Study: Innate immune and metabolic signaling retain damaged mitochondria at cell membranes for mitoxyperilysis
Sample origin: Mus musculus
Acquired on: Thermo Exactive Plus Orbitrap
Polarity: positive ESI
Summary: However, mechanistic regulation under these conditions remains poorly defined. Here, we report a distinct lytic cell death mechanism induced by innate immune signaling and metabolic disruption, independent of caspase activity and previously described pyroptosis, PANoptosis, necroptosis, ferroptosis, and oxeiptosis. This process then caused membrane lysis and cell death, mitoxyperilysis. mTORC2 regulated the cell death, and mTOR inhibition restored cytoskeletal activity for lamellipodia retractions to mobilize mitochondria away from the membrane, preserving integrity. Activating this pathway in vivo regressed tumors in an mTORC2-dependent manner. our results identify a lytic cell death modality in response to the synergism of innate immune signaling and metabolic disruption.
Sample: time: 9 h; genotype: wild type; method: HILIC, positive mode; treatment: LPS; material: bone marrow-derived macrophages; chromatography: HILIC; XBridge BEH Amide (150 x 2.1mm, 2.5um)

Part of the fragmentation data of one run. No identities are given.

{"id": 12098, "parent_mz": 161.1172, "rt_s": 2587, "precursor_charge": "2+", "productMz": [87.0441, 119.0856, 133.0646, 57.0702, 91.6224, 176.7132, 105.0699, 178.1298, 145.5920, 169.1056, 144.0557, 123.9931, 112.4650, 80.6019], "RelativeIntensity": [100, 11, 10, 8, 7, 7, 7, 7, 6, 6, 6, 6, 6, 6]}

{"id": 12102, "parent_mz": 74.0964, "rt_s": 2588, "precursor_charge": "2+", "productMz": [74.0964, 57.0338], "RelativeIntensity": [100, 1]}

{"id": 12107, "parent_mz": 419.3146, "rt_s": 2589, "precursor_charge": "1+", "productMz": [71.0856, 149.0234, 57.0702, 85.1012], "RelativeIntensity": [100, 95, 51, 49]}

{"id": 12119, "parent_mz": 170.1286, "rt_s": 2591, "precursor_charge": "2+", "productMz": [111.0917, 70.0652, 170.1289, 68.0496, 92.0495, 93.0573, 59.0607, 112.0757], "RelativeIntensity": [100, 15, 10, 8, 6, 5, 5, 5]}

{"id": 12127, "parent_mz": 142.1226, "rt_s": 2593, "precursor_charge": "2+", "productMz": [57.0702, 97.0649, 142.1228, 55.0546, 83.0855, 60.0447, 100.0869, 118.9674, 59.0606, 69.0700, 101.0962, 79.0544, 114.0915, 98.0965], "RelativeIntensity": [100, 44, 40, 39, 13, 13, 11, 9, 7, 6, 6, 3, 2, 2]}

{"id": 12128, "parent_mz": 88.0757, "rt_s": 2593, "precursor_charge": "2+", "productMz": [88.0757, 70.0652, 72.9981, 71.0492, 60.0446, 56.0498, 53.0389], "RelativeIntensity": [100, 39, 4, 3, 2, 1, 1]}

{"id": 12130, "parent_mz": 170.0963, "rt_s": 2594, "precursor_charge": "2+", "productMz": [111.0917, 170.0965, 70.0652, 68.0496, 92.0495, 59.0607, 93.0573, 112.0758], "RelativeIntensity": [100, 78, 14, 8, 7, 7, 6, 4]}

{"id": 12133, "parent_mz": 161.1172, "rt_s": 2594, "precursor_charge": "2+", "productMz": [87.0441, 133.0649, 133.1014, 119.0857, 105.0699, 59.0494, 118.9673, 130.9595, 57.0703, 105.6636, 171.0057, 107.5200, 118.1195, 102.6298], "RelativeIntensity": [100, 17, 15, 15, 14, 12, 11, 11, 10, 9, 9, 9, 9, 8]}

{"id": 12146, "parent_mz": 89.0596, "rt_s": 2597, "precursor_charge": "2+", "productMz": [89.0597, 72.0444, 58.0290, 71.0685, 73.1405, 91.7779, 85.6898, 98.3899, 69.5070, 66.3469, 53.6931, 63.7754, 78.3204, 62.6365], "RelativeIntensity": [100, 13, 12, 4, 3, 3, 2, 2, 2, 2, 2, 2, 2, 2]}

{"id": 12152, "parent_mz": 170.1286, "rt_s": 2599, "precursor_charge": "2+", "productMz": [111.0917, 70.0652, 170.1288, 68.0496, 92.0495, 59.0607, 93.0573, 112.0756], "RelativeIntensity": [100, 15, 10, 7, 7, 7, 5, 4]}

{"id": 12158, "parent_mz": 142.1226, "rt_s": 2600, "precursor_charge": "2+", "productMz": [57.0702, 55.0546, 97.0648, 142.1228, 60.0447, 118.9673, 83.0855, 100.0870, 101.0962, 79.0542, 59.0607, 69.0700, 72.0808, 59.0494], "RelativeIntensity": [100, 45, 41, 38, 13, 11, 10, 8, 7, 6, 6, 5, 2, 2]}

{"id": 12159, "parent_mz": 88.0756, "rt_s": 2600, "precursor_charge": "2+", "productMz": [88.0757, 70.0652, 72.9981, 60.0446, 71.0492, 56.0498, 53.0389], "RelativeIntensity": [100, 37, 4, 2, 2, 1, 1]}

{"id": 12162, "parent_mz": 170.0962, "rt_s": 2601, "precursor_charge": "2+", "productMz": [111.0917, 170.0964, 70.0652, 68.0496, 92.0495, 93.0573, 59.0606, 112.0756], "RelativeIntensity": [100, 83, 15, 8, 7, 7, 6, 4]}

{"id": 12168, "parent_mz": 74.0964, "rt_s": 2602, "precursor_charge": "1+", "productMz": [74.0965, 57.0338], "RelativeIntensity": [100, 1]}

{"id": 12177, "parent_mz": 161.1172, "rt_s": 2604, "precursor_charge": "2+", "productMz": [87.0442, 57.0702, 105.0701, 119.0857, 55.0546, 96.5574, 167.5351, 59.0495, 78.4957, 95.6352, 118.6027, 68.8832, 97.9079, 76.0425], "RelativeIntensity": [100, 14, 13, 12, 10, 9, 9, 8, 8, 8, 8, 7, 7, 7]}

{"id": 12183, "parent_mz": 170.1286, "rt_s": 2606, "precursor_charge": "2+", "productMz": [111.0917, 70.0652, 170.1288, 68.0496, 92.0495, 93.0573, 59.0606, 112.0757], "RelativeIntensity": [100, 16, 11, 8, 6, 5, 5, 4]}

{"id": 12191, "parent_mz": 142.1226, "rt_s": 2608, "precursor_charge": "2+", "productMz": [57.0702, 55.0546, 97.0649, 142.1228, 60.0447, 100.0869, 83.0855, 118.9676, 59.0607, 101.0961, 69.0699, 91.6228, 114.0915, 79.0542], "RelativeIntensity": [100, 45, 35, 34, 13, 12, 12, 9, 9, 8, 6, 6, 3, 3]}

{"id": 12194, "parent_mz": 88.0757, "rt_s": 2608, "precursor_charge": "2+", "productMz": [88.0757, 70.0652, 72.9981, 60.0447, 71.0492, 53.0389, 56.0498], "RelativeIntensity": [100, 36, 4, 2, 2, 1, 1]}

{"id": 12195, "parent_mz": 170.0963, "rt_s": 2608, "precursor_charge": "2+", "productMz": [111.0917, 170.0965, 70.0652, 68.0496, 93.0573, 59.0607, 92.0495, 112.0758], "RelativeIntensity": [100, 82, 15, 9, 7, 7, 6, 4]}

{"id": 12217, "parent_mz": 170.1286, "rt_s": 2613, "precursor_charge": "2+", "productMz": [111.0917, 70.0652, 170.1288, 68.0496, 92.0495, 93.0573, 59.0606, 112.0757], "RelativeIntensity": [100, 14, 10, 7, 7, 7, 7, 4]}

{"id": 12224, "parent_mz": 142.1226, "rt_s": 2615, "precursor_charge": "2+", "productMz": [57.0702, 97.0648, 55.0546, 142.1227, 60.0446, 100.0868, 83.0855, 59.0606, 69.0699, 101.0961, 91.6215, 118.9674, 100.0505, 79.0543], "RelativeIntensity": [100, 54, 49, 42, 19, 15, 14, 11, 11, 9, 6, 6, 3, 3]}

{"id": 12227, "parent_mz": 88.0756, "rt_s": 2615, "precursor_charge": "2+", "productMz": [88.0757, 70.0652, 72.9981, 60.0446, 71.0492, 53.0390, 56.0497], "RelativeIntensity": [100, 35, 4, 2, 1, 1, 1]}

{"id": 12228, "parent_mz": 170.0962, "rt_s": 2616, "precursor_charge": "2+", "productMz": [111.0917, 170.0964, 70.0652, 92.0494, 68.0496, 93.0573, 59.0606, 112.0756, 91.6213], "RelativeIntensity": [100, 87, 14, 8, 7, 7, 6, 5, 2]}

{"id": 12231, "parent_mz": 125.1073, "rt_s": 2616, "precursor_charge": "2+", "productMz": [125.1074, 84.0808, 96.0808, 55.0545, 83.0603, 96.0681, 110.0839, 107.0855, 97.0759, 97.0647, 108.0807, 69.0699, 79.0542, 142.1322], "RelativeIntensity": [100, 7, 4, 2, 2, 2, 2, 1, 1, 1, 1, 1, 1, 1]}

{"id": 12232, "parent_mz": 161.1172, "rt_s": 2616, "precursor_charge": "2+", "productMz": [87.0441, 133.0652, 57.0702, 119.0857, 121.0634, 116.6862, 114.2485, 115.7758, 96.7281, 104.4259, 133.1014, 88.5031, 114.4654, 173.9289], "RelativeIntensity": [100, 15, 11, 11, 8, 7, 7, 7, 7, 7, 7, 7, 7, 7]}

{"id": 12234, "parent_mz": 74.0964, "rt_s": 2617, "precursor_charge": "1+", "productMz": [74.0965, 57.0338], "RelativeIntensity": [100, 1]}

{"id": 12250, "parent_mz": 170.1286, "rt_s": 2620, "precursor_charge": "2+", "productMz": [111.0916, 70.0652, 170.1288, 68.0496, 92.0494, 93.0573, 59.0606, 112.0757, 145.9667], "RelativeIntensity": [100, 14, 8, 8, 6, 6, 5, 4, 1]}

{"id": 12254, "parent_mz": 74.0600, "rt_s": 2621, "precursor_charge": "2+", "productMz": [74.0601, 57.0337], "RelativeIntensity": [100, 13]}

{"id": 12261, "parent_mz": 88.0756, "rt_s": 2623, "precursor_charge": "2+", "productMz": [88.0757, 70.0652, 72.9981, 60.0447, 71.0492, 56.0497], "RelativeIntensity": [100, 38, 4, 2, 2, 1]}

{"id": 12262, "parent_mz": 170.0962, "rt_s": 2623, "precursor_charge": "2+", "productMz": [111.0917, 170.0964, 70.0652, 68.0496, 92.0494, 93.0573, 59.0606, 112.0757, 163.9771], "RelativeIntensity": [100, 85, 15, 8, 7, 6, 5, 4, 2]}

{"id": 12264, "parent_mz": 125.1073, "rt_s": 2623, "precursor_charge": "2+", "productMz": [125.1074, 84.0808, 96.0807, 55.0545, 83.0603, 110.0838, 107.0855, 97.0649, 108.0807, 81.0698, 79.0543, 69.0699, 96.0682, 69.0334], "RelativeIntensity": [100, 5, 3, 2, 2, 2, 1, 1, 1, 1, 1, 1, 1, 1]}

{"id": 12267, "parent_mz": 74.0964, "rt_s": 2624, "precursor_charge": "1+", "productMz": [74.0964, 57.0338], "RelativeIntensity": [100, 1]}

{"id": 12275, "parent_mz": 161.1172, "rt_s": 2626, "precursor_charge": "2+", "productMz": [87.0441, 119.0856, 133.0651, 133.1014, 156.3070, 112.3935, 105.0698, 176.3334, 109.7974, 70.5484, 62.4637, 94.3863, 90.6796, 120.3592], "RelativeIntensity": [100, 13, 8, 8, 7, 6, 6, 6, 6, 6, 6, 6, 6, 6]}

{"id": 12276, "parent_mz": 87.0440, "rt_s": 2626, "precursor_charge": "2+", "productMz": [87.0441, 70.0652, 59.0494, 69.0336, 91.6217, 103.1661, 56.8652, 61.9953, 66.5297, 51.6244, 50.7909], "RelativeIntensity": [100, 29, 13, 4, 3, 2, 2, 2, 2, 2, 2]}

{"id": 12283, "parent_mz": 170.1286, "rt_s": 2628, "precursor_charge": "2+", "productMz": [111.0917, 70.0652, 170.1289, 93.0573, 92.0495, 68.0496, 59.0607, 112.0757], "RelativeIntensity": [100, 15, 12, 9, 8, 7, 7, 3]}

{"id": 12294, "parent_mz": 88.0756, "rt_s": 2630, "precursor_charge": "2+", "productMz": [88.0757, 70.0652, 72.9981, 60.0446, 71.0492, 56.0498, 53.0389], "RelativeIntensity": [100, 37, 3, 2, 2, 1, 1]}

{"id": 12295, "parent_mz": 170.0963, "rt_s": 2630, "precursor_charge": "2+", "productMz": [111.0917, 170.0965, 70.0652, 68.0496, 92.0495, 93.0573, 59.0607, 112.0757, 163.9771], "RelativeIntensity": [100, 90, 15, 8, 7, 6, 6, 4, 1]}

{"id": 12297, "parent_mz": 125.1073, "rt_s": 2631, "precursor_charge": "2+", "productMz": [125.1074, 84.0808, 96.0807, 110.0839, 97.0648, 83.0604, 69.0700, 55.0546, 96.0681, 79.0542, 67.0543, 81.0699, 82.0652, 107.0493], "RelativeIntensity": [100, 6, 3, 2, 2, 2, 1, 1, 1, 1, 1, 1, 1, 1]}

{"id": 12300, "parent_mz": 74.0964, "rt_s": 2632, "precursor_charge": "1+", "productMz": [74.0965, 74.0601], "RelativeIntensity": [100, 5]}

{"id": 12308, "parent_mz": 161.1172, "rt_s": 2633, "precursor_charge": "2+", "productMz": [87.0441, 133.0651, 105.0698, 57.0702, 128.7193, 172.9477, 119.0856, 96.5054, 99.2975, 75.6018, 79.0290, 98.7467, 75.1437, 99.4522], "RelativeIntensity": [100, 24, 20, 16, 12, 12, 12, 12, 11, 11, 11, 11, 11, 11]}

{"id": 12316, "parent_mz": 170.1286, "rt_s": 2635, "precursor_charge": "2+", "productMz": [111.0917, 70.0652, 170.1289, 68.0496, 92.0495, 59.0606, 93.0574, 112.0757], "RelativeIntensity": [100, 16, 12, 10, 9, 6, 6, 3]}

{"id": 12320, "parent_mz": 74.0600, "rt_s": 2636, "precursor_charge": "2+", "productMz": [74.0964, 74.0601], "RelativeIntensity": [100, 6]}

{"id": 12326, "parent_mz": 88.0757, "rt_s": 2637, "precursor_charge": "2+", "productMz": [88.0757, 70.0652, 72.9981, 71.0492, 60.0446, 56.0497], "RelativeIntensity": [100, 34, 3, 2, 2, 1]}

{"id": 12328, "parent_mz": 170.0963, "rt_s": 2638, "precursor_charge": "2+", "productMz": [111.0917, 170.0965, 70.0652, 93.0573, 68.0496, 92.0495, 59.0607, 112.0757], "RelativeIntensity": [100, 96, 18, 9, 8, 8, 6, 4]}

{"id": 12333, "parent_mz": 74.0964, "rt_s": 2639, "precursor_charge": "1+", "productMz": [74.0965, 74.0601], "RelativeIntensity": [100, 6]}

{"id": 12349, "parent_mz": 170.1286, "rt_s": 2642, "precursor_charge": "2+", "productMz": [111.0917, 70.0652, 170.1289, 92.0495, 68.0496, 93.0574, 59.0607, 112.0757, 163.9771], "RelativeIntensity": [100, 15, 10, 8, 7, 7, 6, 3, 1]}

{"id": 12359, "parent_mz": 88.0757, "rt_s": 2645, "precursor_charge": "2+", "productMz": [88.0757, 70.0652, 72.9980, 60.0447, 71.0492, 56.0498], "RelativeIntensity": [100, 35, 3, 2, 2, 1]}

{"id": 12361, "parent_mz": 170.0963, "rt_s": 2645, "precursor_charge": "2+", "productMz": [170.0965, 111.0918, 70.0652, 93.0573, 92.0495, 68.0496, 59.0607, 112.0757], "RelativeIntensity": [100, 96, 14, 8, 7, 7, 7, 4]}

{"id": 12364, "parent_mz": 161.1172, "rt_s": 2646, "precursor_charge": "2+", "productMz": [87.0441, 57.0702, 133.1013, 120.0555, 133.0650, 119.0859, 134.0715, 143.3666, 59.0494, 129.9868, 135.4007, 169.2853, 105.0702, 115.1823], "RelativeIntensity": [100, 18, 14, 11, 11, 9, 8, 8, 8, 8, 8, 7, 7, 7]}

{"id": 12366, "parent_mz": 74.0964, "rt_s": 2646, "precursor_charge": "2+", "productMz": [74.0965, 57.0338], "RelativeIntensity": [100, 1]}

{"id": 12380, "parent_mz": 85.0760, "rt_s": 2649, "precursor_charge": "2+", "productMz": [85.0760, 58.0654, 68.0495, 67.0543, 57.0701, 69.9240, 91.6234, 104.1830, 92.9883, 76.3456, 87.2013, 97.3894, 64.4809, 60.5126], "RelativeIntensity": [100, 13, 8, 4, 4, 3, 3, 3, 3, 3, 3, 3, 3, 3]}

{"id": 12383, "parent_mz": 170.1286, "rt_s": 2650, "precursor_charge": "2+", "productMz": [111.0917, 70.0652, 170.1288, 92.0495, 93.0573, 68.0496, 59.0606, 112.0757], "RelativeIntensity": [100, 18, 10, 10, 8, 7, 7, 5]}

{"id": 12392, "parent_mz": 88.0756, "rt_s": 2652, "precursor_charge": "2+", "productMz": [88.0757, 70.0652, 72.9981, 60.0447, 71.0492, 56.0498], "RelativeIntensity": [100, 34, 4, 1, 1, 1]}

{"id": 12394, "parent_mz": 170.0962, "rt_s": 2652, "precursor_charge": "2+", "productMz": [170.0965, 111.0917, 70.0652, 93.0573, 92.0495, 68.0496, 59.0607, 112.0758], "RelativeIntensity": [100, 91, 13, 8, 8, 7, 4, 3]}

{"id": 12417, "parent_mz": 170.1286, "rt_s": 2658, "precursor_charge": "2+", "productMz": [111.0917, 70.0652, 170.1288, 92.0494, 93.0573, 68.0496, 59.0607, 112.0757], "RelativeIntensity": [100, 15, 10, 10, 8, 7, 7, 4]}

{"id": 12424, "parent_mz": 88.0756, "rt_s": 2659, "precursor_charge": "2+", "productMz": [88.0757, 70.0652, 72.9981, 60.0447, 71.0492, 56.0498, 91.6211, 53.0390, 91.6240], "RelativeIntensity": [100, 36, 4, 2, 2, 1, 1, 1, 1]}

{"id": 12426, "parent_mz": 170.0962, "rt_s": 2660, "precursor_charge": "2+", "productMz": [170.0965, 111.0917, 70.0652, 93.0573, 92.0495, 68.0496, 59.0607, 112.0757, 91.6224], "RelativeIntensity": [100, 85, 14, 8, 8, 6, 5, 4, 3]}

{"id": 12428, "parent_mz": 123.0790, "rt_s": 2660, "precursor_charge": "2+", "productMz": [123.0805, 82.0526, 81.0699, 95.0856, 67.0544, 79.0541, 142.4276, 105.0703, 91.6227, 79.8716, 86.5257, 67.7356, 88.7688, 69.3803], "RelativeIntensity": [100, 77, 31, 19, 11, 3, 2, 2, 2, 1, 1, 1, 1, 1]}

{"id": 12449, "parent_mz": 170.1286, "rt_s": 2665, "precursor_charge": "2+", "productMz": [111.0917, 70.0652, 92.0495, 170.1290, 93.0573, 68.0496, 59.0607, 112.0758, 163.9771, 145.9664], "RelativeIntensity": [100, 15, 11, 10, 9, 8, 6, 4, 2, 1]}

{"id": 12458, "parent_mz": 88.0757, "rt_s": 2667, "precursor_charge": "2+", "productMz": [88.0757, 70.0652, 72.9981, 71.0492, 60.0446, 53.0389, 56.0498], "RelativeIntensity": [100, 37, 4, 2, 2, 1, 1]}

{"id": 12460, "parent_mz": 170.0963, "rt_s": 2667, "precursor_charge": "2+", "productMz": [170.0965, 111.0917, 70.0652, 93.0573, 92.0495, 68.0496, 59.0607, 112.0757, 163.9773], "RelativeIntensity": [100, 76, 13, 8, 7, 6, 5, 3, 2]}

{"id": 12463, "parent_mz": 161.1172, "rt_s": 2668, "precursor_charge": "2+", "productMz": [87.0441, 105.0698, 133.1014, 119.0857, 123.8888, 57.0703, 139.9290, 145.3679, 65.1300, 144.6742, 66.1862, 130.8384, 69.7608, 106.3544], "RelativeIntensity": [100, 10, 8, 7, 7, 7, 7, 7, 7, 7, 6, 6, 6, 6]}

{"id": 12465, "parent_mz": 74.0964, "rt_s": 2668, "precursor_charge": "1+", "productMz": [74.0965, 57.0338], "RelativeIntensity": [100, 1]}

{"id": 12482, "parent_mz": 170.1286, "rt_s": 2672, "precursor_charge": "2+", "productMz": [111.0917, 70.0652, 170.1287, 92.0495, 93.0573, 68.0496, 59.0607, 112.0755, 163.9774], "RelativeIntensity": [100, 16, 11, 11, 9, 7, 6, 3, 1]}

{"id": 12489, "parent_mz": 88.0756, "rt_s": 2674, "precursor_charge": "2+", "productMz": [88.0757, 70.0652, 72.9981, 60.0447, 71.0492, 56.0498, 53.0389], "RelativeIntensity": [100, 37, 4, 2, 2, 1, 1]}

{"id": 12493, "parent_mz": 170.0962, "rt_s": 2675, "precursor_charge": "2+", "productMz": [170.0965, 111.0917, 70.0652, 93.0573, 92.0495, 68.0496, 59.0607, 112.0757, 72.0808], "RelativeIntensity": [100, 79, 13, 9, 9, 6, 4, 3, 1]}

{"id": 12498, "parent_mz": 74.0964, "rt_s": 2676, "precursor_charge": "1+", "productMz": [74.0965, 56.0498], "RelativeIntensity": [100, 1]}

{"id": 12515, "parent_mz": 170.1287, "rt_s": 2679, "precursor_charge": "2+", "productMz": [111.0917, 70.0652, 92.0495, 93.0573, 170.1289, 59.0607, 68.0496, 112.0757, 72.0808], "RelativeIntensity": [100, 16, 12, 11, 11, 8, 7, 4, 1]}

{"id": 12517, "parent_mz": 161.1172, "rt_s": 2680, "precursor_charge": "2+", "productMz": [87.0441, 105.0700, 119.0857, 57.0702, 145.1087, 63.4397, 102.0153, 71.1245, 72.9984, 59.0494, 67.1047, 74.0194, 81.4669, 75.4264], "RelativeIntensity": [100, 17, 14, 14, 12, 11, 10, 10, 10, 9, 9, 9, 8, 8]}

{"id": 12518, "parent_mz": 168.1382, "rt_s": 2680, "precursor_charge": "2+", "productMz": [168.1384, 150.1278, 124.1120, 72.0807, 126.0914, 125.1074, 95.0856, 122.0965, 150.0550, 183.5956, 150.8046, 148.0005, 109.0760, 81.0698], "RelativeIntensity": [100, 36, 4, 3, 3, 1, 1, 1, 1, 1, 1, 1, 1, 1]}

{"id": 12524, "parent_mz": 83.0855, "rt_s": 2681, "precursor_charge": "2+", "productMz": [55.0546, 83.0855, 56.0498, 53.0390, 53.0026], "RelativeIntensity": [100, 9, 8, 3, 2]}

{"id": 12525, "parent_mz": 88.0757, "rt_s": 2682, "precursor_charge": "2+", "productMz": [88.0757, 70.0652, 72.9981, 71.0493, 91.6214, 60.0446, 56.0498, 53.0390], "RelativeIntensity": [100, 38, 4, 2, 2, 2, 1, 1]}

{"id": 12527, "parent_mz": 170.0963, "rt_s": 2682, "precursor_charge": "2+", "productMz": [170.0965, 111.0917, 70.0652, 92.0495, 93.0573, 68.0496, 59.0606, 112.0754], "RelativeIntensity": [100, 65, 10, 9, 8, 5, 4, 3]}

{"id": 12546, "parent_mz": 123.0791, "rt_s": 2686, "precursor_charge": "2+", "productMz": [82.0526, 123.0805, 81.0700, 95.0856, 67.0543, 79.0542, 80.0495, 125.2070, 133.5774, 94.1587, 95.0491, 58.2387, 91.0494, 116.0629], "RelativeIntensity": [100, 95, 27, 18, 8, 3, 2, 2, 1, 1, 1, 1, 1, 1]}

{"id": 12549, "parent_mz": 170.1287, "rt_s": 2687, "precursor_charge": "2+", "productMz": [111.0918, 70.0653, 92.0495, 93.0574, 170.1289, 68.0496, 59.0606, 112.0758, 145.9666, 163.9778], "RelativeIntensity": [100, 14, 14, 13, 11, 10, 6, 5, 1, 1]}

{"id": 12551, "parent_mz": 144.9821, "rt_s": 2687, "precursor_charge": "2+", "productMz": [121.9663, 62.9293, 89.0598, 57.0702, 100.1121, 58.0654, 86.0601, 103.9554, 144.9824, 80.9397, 131.9619], "RelativeIntensity": [100, 15, 11, 10, 8, 6, 5, 4, 2, 2, 2]}

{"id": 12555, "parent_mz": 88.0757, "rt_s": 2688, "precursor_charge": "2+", "productMz": [88.0757, 70.0652, 72.9982, 71.0492, 60.0446, 56.0498, 53.0389], "RelativeIntensity": [100, 39, 3, 2, 2, 1, 1]}

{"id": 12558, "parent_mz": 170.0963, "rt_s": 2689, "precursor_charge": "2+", "productMz": [170.0965, 111.0917, 70.0652, 92.0495, 93.0573, 68.0496, 59.0607, 112.0757, 91.6223, 152.0710, 81.0699], "RelativeIntensity": [100, 73, 12, 9, 8, 6, 4, 3, 3, 1, 1]}

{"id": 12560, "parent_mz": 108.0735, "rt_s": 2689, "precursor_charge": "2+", "productMz": [90.0631, 67.0292, 129.5170, 109.8873, 74.9657, 64.3655, 79.2075, 106.0081, 62.9998, 115.7800, 68.5947, 61.2668, 56.6776, 59.2068], "RelativeIntensity": [100, 18, 18, 16, 14, 14, 14, 13, 13, 13, 13, 13, 12, 12]}

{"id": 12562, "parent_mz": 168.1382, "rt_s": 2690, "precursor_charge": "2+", "productMz": [168.1384, 150.1278, 124.1122, 72.0807, 125.1075, 126.0913, 95.0854, 150.0549, 122.0964, 135.1044, 91.7854, 176.5872, 151.0870, 174.6981], "RelativeIntensity": [100, 36, 7, 3, 3, 2, 1, 1, 1, 1, 1, 1, 1, 1]}

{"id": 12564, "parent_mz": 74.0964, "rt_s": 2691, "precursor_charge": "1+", "productMz": [74.0964, 74.0601], "RelativeIntensity": [100, 4]}

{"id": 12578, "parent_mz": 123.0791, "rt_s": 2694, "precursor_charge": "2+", "productMz": [82.0526, 123.0805, 81.0700, 95.0856, 67.0545, 80.0495, 79.0543, 119.2346, 105.0702, 129.0350, 120.7729, 53.2146, 61.7722, 98.4388], "RelativeIntensity": [100, 83, 26, 9, 9, 2, 2, 1, 1, 1, 1, 1, 1, 1]}

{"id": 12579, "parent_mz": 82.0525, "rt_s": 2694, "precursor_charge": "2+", "productMz": [82.0526, 55.0375, 64.9969, 54.0343, 80.0575, 67.0418, 55.2718, 69.3326, 71.6332, 65.8344, 68.4984, 89.4522, 62.7937, 50.6659], "RelativeIntensity": [100, 75, 62, 56, 56, 52, 44, 42, 41, 39, 39, 38, 37, 37]}

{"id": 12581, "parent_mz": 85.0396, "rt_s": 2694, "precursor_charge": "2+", "productMz": [85.0397, 68.0496, 58.0654, 67.0543, 97.4270, 78.2918, 102.1236, 81.1658, 102.4922, 58.1996, 51.4560, 88.4575], "RelativeIntensity": [100, 7, 5, 5, 3, 3, 3, 3, 3, 2, 2, 2]}

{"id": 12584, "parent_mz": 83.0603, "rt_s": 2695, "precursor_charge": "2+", "productMz": [55.0546, 83.0604, 56.0498, 53.0389, 53.0026], "RelativeIntensity": [100, 20, 10, 4, 3]}

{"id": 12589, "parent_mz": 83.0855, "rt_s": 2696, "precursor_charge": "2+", "productMz": [55.0546, 56.0498, 83.0856, 53.0390, 53.0026], "RelativeIntensity": [100, 13, 10, 3, 2]}

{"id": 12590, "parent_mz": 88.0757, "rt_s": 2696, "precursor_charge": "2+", "productMz": [88.0757, 70.0652, 72.9981, 71.0493, 60.0447, 53.0389, 56.0498], "RelativeIntensity": [100, 41, 3, 2, 2, 1, 1]}

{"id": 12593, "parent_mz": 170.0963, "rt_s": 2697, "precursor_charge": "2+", "productMz": [170.0965, 111.0918, 92.0495, 70.0652, 93.0574, 59.0607, 68.0496, 112.0757, 81.0700], "RelativeIntensity": [100, 56, 8, 8, 8, 4, 3, 2, 1]}

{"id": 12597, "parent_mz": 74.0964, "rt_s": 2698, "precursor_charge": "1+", "productMz": [74.0964, 74.0601], "RelativeIntensity": [100, 4]}

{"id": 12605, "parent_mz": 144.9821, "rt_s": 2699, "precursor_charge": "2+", "productMz": [121.9662, 62.9293, 89.0597, 57.0702, 100.1121, 86.0601, 103.9557, 58.0654, 144.9821, 80.9396], "RelativeIntensity": [100, 17, 10, 9, 7, 4, 4, 3, 2, 2]}
